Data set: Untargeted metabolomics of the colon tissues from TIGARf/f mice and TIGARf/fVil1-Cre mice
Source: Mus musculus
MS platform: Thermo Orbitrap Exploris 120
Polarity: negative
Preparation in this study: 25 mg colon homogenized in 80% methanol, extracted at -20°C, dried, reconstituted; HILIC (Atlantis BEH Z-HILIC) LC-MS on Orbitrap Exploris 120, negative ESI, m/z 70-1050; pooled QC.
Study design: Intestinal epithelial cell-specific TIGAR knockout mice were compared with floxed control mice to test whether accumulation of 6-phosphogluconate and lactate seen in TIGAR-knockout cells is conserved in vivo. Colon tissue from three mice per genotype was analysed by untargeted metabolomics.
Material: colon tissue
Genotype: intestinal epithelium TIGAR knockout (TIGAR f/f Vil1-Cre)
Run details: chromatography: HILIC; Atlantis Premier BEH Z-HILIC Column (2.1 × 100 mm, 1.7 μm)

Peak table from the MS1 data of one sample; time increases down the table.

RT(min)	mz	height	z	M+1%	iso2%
2.48	164.072	5.6e5	-	-	-
2.48	134.047	4.4e5	-	-	-
2.49	99.009	1.1e6	-	-	-
2.49	285.085	5.0e5	1	16	-
2.50	183.986	6.8e5	1	6	-
2.50	89.024	3.7e6	-	-	-
2.50	85.029	1.9e6	-	-	-
2.51	99.009	1.5e6	-	-	-
2.51	337.041	5.5e5	-	-	-
2.51	213.997	8.9e5	-	-	-
2.51	183.986	7.7e5	1	5	-
2.53	192.023	4.6e5	1	5	-
2.53	164.072	4.9e5	-	-	-
2.53	73.029	4.0e5	-	-	-
2.54	112.052	1.8e6	-	-	-
2.54	420.095	6.0e5	1	18	-
2.54	141.017	2.6e6	-	-	-
2.54	128.035	7.5e5	-	-	-
2.55	145.051	6.3e5	-	-	-
2.55	296.074	6.2e5	-	-	-
2.55	101.024	6.1e5	1	7	-
2.55	147.030	4.6e5	-	-	-
2.55	283.078	4.6e5	-	-	-
2.55	85.029	2.7e6	1	5	-
2.55	73.030	3.9e5	-	-	-
2.56	153.006	7.2e5	-	-	-
2.56	256.059	9.4e5	1	11	34
2.56	101.024	6.5e5	1	7	-
2.56	294.993	4.9e5	1	9	-
2.56	269.055	4.8e5	-	-	-
2.56	74.025	4.6e5	-	-	-
2.56	154.006	3.5e5	-	-	-
2.57	106.981	2.7e6	-	-	-
2.57	130.023	1.3e6	-	-	-
2.57	233.078	9.0e5	1	10	-
2.57	143.046	8.3e5	1	6	-
2.57	203.023	5.6e5	1	8	-
2.57	189.067	5.1e5	1	13	-
2.57	133.014	4.4e5	-	-	-
2.57	164.072	5.2e5	-	-	-
2.57	145.051	8.8e5	1	8	-
2.57	130.023	8.5e5	-	-	-
2.57	151.998	8.5e5	-	-	-
2.57	285.094	5.3e5	-	-	-
2.58	79.957	2.6e6	-	-	-
2.58	175.088	5.8e5	1	13	-
2.58	133.051	3.8e5	-	-	-
2.58	112.052	1.8e6	-	-	-
2.58	111.020	4.4e5	-	-	-
2.59	201.026	3.3e6	-	-	-
2.59	128.035	2.4e6	-	-	-
2.59	258.075	1.0e6	-	-	-
2.59	85.004	4.5e5	-	-	-
2.59	173.984	3.8e5	-	-	-
2.59	236.980	1.5e6	1	6	-
2.59	80.965	1.1e6	-	-	-
2.59	203.023	5.1e5	-	-	-
2.61	79.957	3.3e6	-	-	-
2.61	326.994	1.7e6	-	-	-
2.61	153.002	1.7e6	-	-	-
2.61	80.965	1.4e6	-	-	-
2.61	152.999	6.8e5	-	-	-
2.61	114.056	4.0e5	-	-	-
2.62	129.019	3.5e6	-	-	-
2.62	134.047	5.5e5	-	-	-
2.62	222.098	3.1e6	-	-	-
2.62	88.040	1.7e6	-	-	-
2.62	154.007	1.3e6	-	-	-
2.63	371.149	4.6e5	1	17	-
2.63	457.076	4.0e5	1	22	-
2.64	364.087	5.7e5	-	-	-
2.64	168.989	8.8e5	-	-	-
2.64	150.042	3.7e5	-	-	-
2.65	130.087	2.6e6	-	-	-
2.65	186.041	3.9e5	-	-	-
2.66	217.003	7.3e5	-	-	-
2.66	323.035	3.6e5	-	-	-
2.66	229.145	9.4e5	1	14	-
2.66	142.999	5.3e5	1	9	-
2.66	119.035	4.9e5	-	-	-
2.66	382.152	4.2e5	1	16	-
2.66	100.040	4.1e5	-	-	-
2.66	220.083	3.7e5	-	-	-
2.66	131.035	3.6e5	-	-	-
2.66	230.047	8.6e5	1	8	6
2.66	233.021	7.3e5	-	-	-
2.66	319.077	5.3e5	-	-	-
2.67	311.116	5.0e5	1	15	-
2.67	380.136	4.2e5	1	15	-
2.67	173.009	4.8e5	-	-	-
2.67	272.125	4.1e5	1	14	-
2.67	116.035	4.0e5	-	-	-
2.68	151.061	1.5e6	1	6	-
2.68	142.999	6.2e5	-	-	-
2.68	83.025	5.1e5	-	-	-
2.68	71.014	4.9e5	-	-	-
2.68	146.966	1.7e6	-	-	-
2.68	260.057	1.1e6	-	-	-
2.68	188.045	9.5e5	-	-	-
2.69	115.021	8.9e5	-	-	-
2.69	274.057	5.4e5	-	-	-
2.69	283.078	3.7e5	-	-	-
2.69	112.052	1.6e6	-	-	-
2.69	248.082	1.3e6	-	-	-
2.69	263.094	1.1e6	1	10	-
2.69	318.100	3.8e5	-	-	-
2.70	130.087	1.9e6	-	-	-
2.70	71.014	1.6e6	-	-	-
2.70	229.053	3.7e5	-	-	-
2.71	88.040	3.3e6	-	-	-
2.71	115.021	2.7e6	-	-	-
2.72	87.009	3.2e6	-	-	-
2.72	403.070	4.4e5	-	-	-
2.73	71.014	3.3e6	-	-	-
2.73	261.047	7.4e5	-	-	-
2.74	115.021	3.2e6	-	-	-
2.74	291.057	1.9e6	-	-	-
2.74	78.919	5.6e5	-	-	-
2.74	397.072	5.0e5	-	-	-
2.74	114.024	8.8e5	-	-	-
2.74	331.086	4.3e5	-	-	-
2.75	293.034	8.5e5	-	-	-
2.75	200.061	4.1e5	-	-	-
2.75	203.087	2.8e6	-	-	-
2.75	80.917	9.8e5	-	-	-
2.75	307.035	4.5e5	-	-	-
2.75	103.040	2.7e6	1	9	-
2.75	130.087	1.7e6	-	-	-
2.75	217.012	7.5e5	-	-	-
2.75	313.052	4.1e5	-	-	-
2.76	330.117	1.5e6	-	-	-
2.76	437.214	5.5e5	-	-	-
2.76	303.081	1.7e6	-	-	-
2.77	187.049	3.1e6	-	-	-
2.77	103.040	2.9e6	1	8	-
2.77	201.058	1.5e6	-	-	-
2.77	316.121	8.2e5	-	-	-
2.77	459.196	4.0e5	-	-	-
2.77	186.040	3.9e5	-	-	-
2.77	146.082	1.1e6	-	-	-
2.77	130.051	7.4e5	-	-	-
2.78	195.044	5.9e5	-	-	-
2.78	111.020	5.7e5	-	-	-
2.79	187.049	2.1e6	1	13	7
2.80	174.002	1.0e6	-	-	-
2.80	169.062	9.8e5	-	-	-
2.80	130.087	1.6e6	-	-	-
2.81	112.052	1.7e6	1	8	-
2.81	254.039	7.3e5	-	-	-
2.82	141.017	1.9e6	-	-	-
2.82	124.991	1.4e6	-	-	-
2.82	171.027	1.1e6	-	-	-
2.82	171.015	9.0e5	-	-	-
2.82	217.003	6.5e5	-	-	-
2.82	83.025	5.0e5	-	-	-
2.82	173.009	4.0e5	-	-	-
2.82	184.073	1.0e6	-	-	-
2.82	116.072	4.4e5	-	-	-
2.83	90.028	3.7e6	-	-	-
2.83	247.046	8.5e5	-	-	-
2.83	179.056	6.5e5	-	-	-
2.83	130.087	1.5e6	-	-	-
2.83	74.025	1.1e6	-	-	-
2.84	129.019	9.2e5	-	-	-
2.84	320.116	6.6e5	-	-	-
2.84	222.098	2.0e6	1	9	2
2.84	258.075	8.2e5	1	9	31
2.85	113.072	1.9e6	-	-	-
2.85	269.050	5.7e5	1	13	-
2.85	410.147	5.0e5	1	23	-
2.85	223.040	4.2e5	-	-	-
2.85	119.035	3.5e5	-	-	-
2.85	184.073	2.4e6	1	8	-
2.86	157.062	3.3e6	1	8	-
2.86	88.040	1.1e6	-	-	-
2.86	146.082	5.1e5	-	-	-
2.86	201.058	3.3e6	1	8	2
2.86	113.072	2.2e6	1	6	-
2.86	74.025	1.6e6	1	3	-
2.86	241.047	1.3e6	1	10	-
2.86	277.074	1.0e6	-	-	-
2.87	90.028	2.6e6	-	-	-
2.87	141.017	2.6e6	-	-	-
2.87	200.061	8.2e5	1	10	34
2.87	142.999	6.8e5	-	-	-
2.87	134.047	6.1e5	-	-	-
2.87	215.073	5.0e5	1	13	-
2.87	160.991	8.2e5	-	-	-
2.87	101.024	4.5e5	-	-	-
2.87	215.054	4.3e5	-	-	-
2.88	203.023	4.6e5	-	-	-
2.88	215.033	6.1e5	1	6	37
2.88	173.009	4.5e5	-	-	-
2.88	209.067	3.8e5	-	-	-
2.89	179.056	1.3e6	1	8	-
2.89	88.040	1.2e6	-	-	-
2.89	74.025	1.2e6	-	-	-
2.89	146.082	1.1e6	1	7	-
2.89	128.035	8.2e5	-	-	-
2.89	367.105	7.6e5	-	-	-
2.89	75.009	4.2e5	-	-	-
2.89	116.035	3.3e6	1	5	-
2.89	141.017	2.8e6	-	-	-
2.89	88.040	1.1e6	-	-	-
2.89	160.991	1.0e6	1	7	8
2.89	142.999	7.5e5	1	7	-
2.89	130.981	3.8e5	-	-	-
2.90	119.035	3.0e6	1	6	-
2.90	90.028	1.8e6	-	-	-
2.90	129.019	1.0e6	-	-	-
2.90	402.117	4.5e5	-	-	-
2.90	203.023	5.7e5	-	-	-
2.90	282.029	5.6e5	-	-	-
2.90	173.009	4.5e5	-	-	-
2.91	160.992	6.8e5	-	-	-
2.91	128.036	6.3e5	-	-	-
2.91	217.003	8.7e5	-	-	-
2.91	429.136	8.3e5	1	17	4
2.92	141.017	3.0e6	-	-	-
2.92	160.062	2.3e6	1	6	-
2.92	103.040	9.8e5	-	-	-
2.92	487.237	6.6e5	1	22	6
2.92	130.087	1.2e6	-	-	-
2.92	245.039	7.6e5	1	11	-
2.93	168.989	6.5e5	-	-	-
2.93	202.026	4.7e5	-	-	-
2.93	116.072	2.8e6	-	-	-
2.93	98.025	4.3e5	-	-	-
2.93	171.027	4.1e5	-	-	-
2.94	90.028	1.4e6	-	-	-
2.94	83.025	5.6e5	-	-	-
2.94	139.985	4.1e5	-	-	-
2.95	130.087	1.2e6	-	-	-
2.96	146.966	2.2e6	-	-	-
2.97	221.012	7.7e5	-	-	-
2.97	87.009	6.0e5	-	-	-
2.97	83.025	5.4e5	-	-	-
2.97	85.004	5.2e5	-	-	-
2.97	179.056	5.2e5	-	-	-
2.97	243.018	4.9e5	1	7	-
2.98	90.028	1.4e6	-	-	-
2.98	300.040	2.7e6	1	9	5
2.98	119.035	1.0e6	-	-	-
2.98	128.072	9.0e5	-	-	-
2.98	258.083	6.9e5	-	-	-
2.98	253.060	5.5e5	1	9	-
2.98	226.049	3.8e5	-	-	-
2.99	201.049	3.6e5	-	-	-
3.00	198.075	1.4e6	-	-	-
3.00	130.087	1.1e6	-	-	-
3.00	255.133	7.0e5	1	10	-
3.00	229.047	5.8e5	1	8	-
3.01	116.929	3.8e5	-	-	-
3.01	198.075	1.3e6	1	11	-
3.02	161.046	3.9e5	-	-	-
3.02	128.072	9.6e5	1	8	-
3.03	224.962	1.1e6	1	4	11
3.03	128.035	8.7e5	-	-	-
3.03	162.056	6.6e5	-	-	-
3.03	111.020	3.9e5	-	-	-
3.03	350.109	2.6e6	1	14	3
3.03	87.009	1.1e6	1	4	-
3.03	256.059	8.5e5	1	11	32
3.03	283.078	8.0e5	1	12	-
3.04	179.056	4.8e5	-	-	-
3.04	160.040	3.8e5	-	-	-
3.05	117.075	1.1e6	-	-	-
3.05	99.009	6.2e5	-	-	-
3.06	162.056	2.1e6	1	10	-
3.06	112.052	2.0e6	-	-	-
3.06	160.040	4.3e5	-	-	-
3.07	174.017	2.2e6	1	6	-
3.07	99.009	9.7e5	1	5	-
3.07	83.025	5.1e5	1	5	-
3.07	288.966	4.9e5	1	12	-
3.07	215.129	3.9e5	1	18	-
3.08	274.018	1.2e6	1	8	-
3.08	114.056	1.9e6	-	-	-
3.08	296.008	6.5e5	1	10	7
3.09	131.035	8.1e5	1	8	-
3.10	112.052	1.9e6	-	-	-
3.10	134.047	4.8e5	-	-	-
3.10	88.040	9.3e5	-	-	-
3.11	181.072	3.5e5	-	-	-
3.12	168.989	9.5e5	-	-	-
3.12	187.042	6.0e5	-	-	-
3.12	128.035	6.0e5	-	-	-
3.12	115.004	5.5e5	-	-	-
3.12	146.046	5.3e5	1	6	-
3.12	116.929	3.7e5	-	-	-
3.12	165.019	7.7e5	1	21	-
3.12	173.009	5.9e5	1	11	-
3.13	251.101	4.0e5	-	-	-
3.13	501.665	4.0e5	2	44	-
3.13	165.019	1.4e6	1	11	-
3.13	121.030	1.2e6	1	6	-
3.13	85.029	6.0e5	1	5	-
3.13	514.673	5.5e5	-	-	-
3.13	87.009	5.1e5	-	-	-
3.13	116.929	3.8e5	-	-	-
3.13	103.040	1.9e6	1	5	-
3.13	162.056	1.2e6	-	-	-
3.13	168.989	9.4e5	-	-	-
3.14	146.966	2.1e6	-	-	-
3.14	181.072	1.1e6	-	-	-
3.14	165.034	1.4e6	-	-	-
3.14	88.040	9.8e5	-	-	-
3.14	328.045	6.5e5	-	-	-
3.15	74.025	3.8e5	-	-	-
3.15	181.072	8.6e5	-	-	-
3.15	134.047	4.2e5	-	-	-
3.16	130.087	8.4e5	-	-	-
3.16	173.009	5.0e5	-	-	-
3.17	134.047	4.9e5	-	-	-
3.17	187.042	7.0e5	-	-	-
3.17	87.009	6.9e5	1	6	-
3.17	203.023	5.5e5	-	-	-
3.17	99.009	3.7e5	-	-	-
3.18	189.040	2.6e6	1	10	-
3.18	128.035	7.1e5	-	-	-
3.19	196.059	1.1e6	-	-	-
3.19	256.068	7.1e5	1	12	15
3.19	183.066	3.7e5	1	12	-
3.19	134.047	4.8e5	-	-	-
3.20	116.072	2.9e6	-	-	-
3.20	130.087	8.8e5	-	-	-
3.20	87.009	6.9e5	-	-	-
3.20	99.009	4.1e5	-	-	-
3.20	165.034	3.4e6	-	-	-
3.20	168.989	6.5e5	-	-	-
3.21	128.035	6.4e5	-	-	-
3.21	180.067	3.3e6	-	-	-
3.21	74.025	7.8e5	-	-	-
3.22	165.034	3.7e6	1	5	-
3.22	250.012	3.5e5	1	10	-
3.23	129.019	3.6e6	1	5	-
3.23	174.017	7.5e5	1	8	-
3.23	83.025	5.3e5	-	-	-
3.23	136.007	4.1e5	-	-	-
3.23	274.018	4.0e5	1	11	-
3.23	217.003	6.8e5	-	-	-
3.23	202.026	5.7e5	1	24	11
3.23	163.040	5.5e5	-	-	-
3.23	302.073	4.0e5	-	-	-
3.23	116.929	3.6e5	-	-	-
3.23	182.075	3.5e5	-	-	-
3.24	141.017	2.8e6	-	-	-
3.24	163.061	4.4e5	-	-	-
3.24	88.040	1.0e6	-	-	-
3.24	284.052	4.4e5	1	14	-
3.25	112.052	1.7e6	-	-	-
3.25	163.040	9.5e5	1	10	-
3.25	202.049	7.0e5	1	11	-
3.25	111.020	4.0e5	-	-	-
3.25	262.070	7.8e5	1	13	-
3.25	83.025	5.4e5	-	-	-
3.25	71.014	4.9e5	-	-	-
3.26	362.145	9.2e5	1	15	-
3.26	163.040	8.6e5	1	11	-
3.26	265.044	7.1e5	1	11	-
3.26	126.905	4.9e5	-	-	-
3.26	244.067	4.3e5	-	-	-
3.26	383.122	3.6e5	1	19	-
3.26	182.075	1.1e6	-	-	-
3.26	163.061	9.9e5	-	-	-
3.26	101.024	8.7e5	-	-	-
3.26	119.947	5.6e5	-	-	-
3.27	83.025	5.1e5	-	-	-
3.27	163.040	8.9e5	-	-	-
3.27	238.025	6.2e5	1	13	31
3.27	119.947	7.7e5	-	-	-
3.28	135.895	8.6e5	-	-	-
3.28	116.072	1.8e6	-	-	-
3.28	112.052	1.7e6	-	-	-
3.28	239.077	8.2e5	-	-	-
3.29	92.928	1.7e6	-	-	-
3.29	129.019	1.7e6	-	-	-
3.29	162.839	6.6e5	-	-	-
3.30	163.061	1.7e6	-	-	-
3.30	135.895	1.1e6	-	-	-
3.30	126.020	6.7e5	-	-	-
3.30	146.046	5.5e5	-	-	-
3.30	136.007	1.0e6	-	-	-
3.30	215.104	5.1e5	-	-	-
3.30	112.988	4.3e5	-	-	-
3.31	163.840	3.1e6	-	-	-
3.31	128.892	1.6e6	-	-	-
3.31	135.895	1.5e6	1	9	-
3.31	204.088	9.7e5	-	-	-
3.31	144.030	4.5e5	-	-	-
3.31	176.056	3.6e5	-	-	-
3.31	162.077	3.0e6	-	-	-
3.31	163.061	2.6e6	-	-	-
3.31	350.109	1.8e6	1	24	-
3.31	217.041	9.7e5	-	-	-
3.31	273.989	8.5e5	-	-	-
3.31	126.905	6.5e5	-	-	-
3.31	275.986	6.0e5	-	-	-
3.31	270.798	5.3e5	-	-	-
3.32	217.038	5.7e5	-	-	-
